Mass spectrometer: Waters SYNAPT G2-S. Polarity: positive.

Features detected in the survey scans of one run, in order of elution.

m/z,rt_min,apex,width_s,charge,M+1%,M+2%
499.276,12.13,1.8e3,19,-,-,-
666.535,12.13,1.7e3,15,-,-,-
701.533,12.18,3.0e3,102,-,-,-
719.520,12.18,2.0e3,28,-,-,-
97.076,12.18,1.9e3,21,-,-,-
778.550,12.21,2.2e3,17,-,-,-
1101.731,12.21,2.2e3,17,-,-,-
836.589,12.21,2.1e3,47,-,-,-
785.488,12.21,2.1e3,70,-,-,-
821.570,12.21,1.9e3,17,-,-,-
481.261,12.21,1.8e3,32,-,-,-
503.328,12.25,2.2e3,25,-,-,-
528.404,12.25,2.2e3,29,-,-,-
687.441,12.25,2.1e3,32,-,-,-
594.946,12.25,2.1e3,40,-,-,-
997.607,12.25,2.0e3,14,-,-,-
303.305,12.25,1.9e3,36,-,-,-
876.531,12.25,1.8e3,43,-,-,-
283.175,12.25,1.6e3,43,-,-,-
1189.784,12.28,2.3e3,26,-,-,-
578.417,12.28,2.1e3,15,-,-,-
513.387,12.28,2.1e3,28,-,-,-
351.254,12.28,1.9e3,139,-,-,-
106.037,12.28,1.7e3,36,-,-,-
702.536,12.31,2.2e3,40,-,-,-
920.557,12.31,2.0e3,49,-,-,-
256.263,12.31,1.9e3,53,-,-,-
592.926,12.31,1.8e3,25,-,-,-
600.520,12.31,1.7e3,47,-,-,-
717.561,12.35,2.7e3,56,-,-,-
634.454,12.35,2.3e3,17,-,-,-
700.574,12.35,2.1e3,17,-,-,-
771.477,12.35,1.9e3,34,-,-,-
678.478,12.38,3.0e3,70,-,-,-
737.543,12.38,2.0e3,15,-,-,-
150.112,12.38,1.9e3,100,-,-,-
729.593,12.42,2.6e3,100,-,-,-
331.214,12.42,2.5e3,21,-,-,-
716.551,12.42,2.3e3,49,-,-,-
1128.683,12.42,2.0e3,58,-,-,-
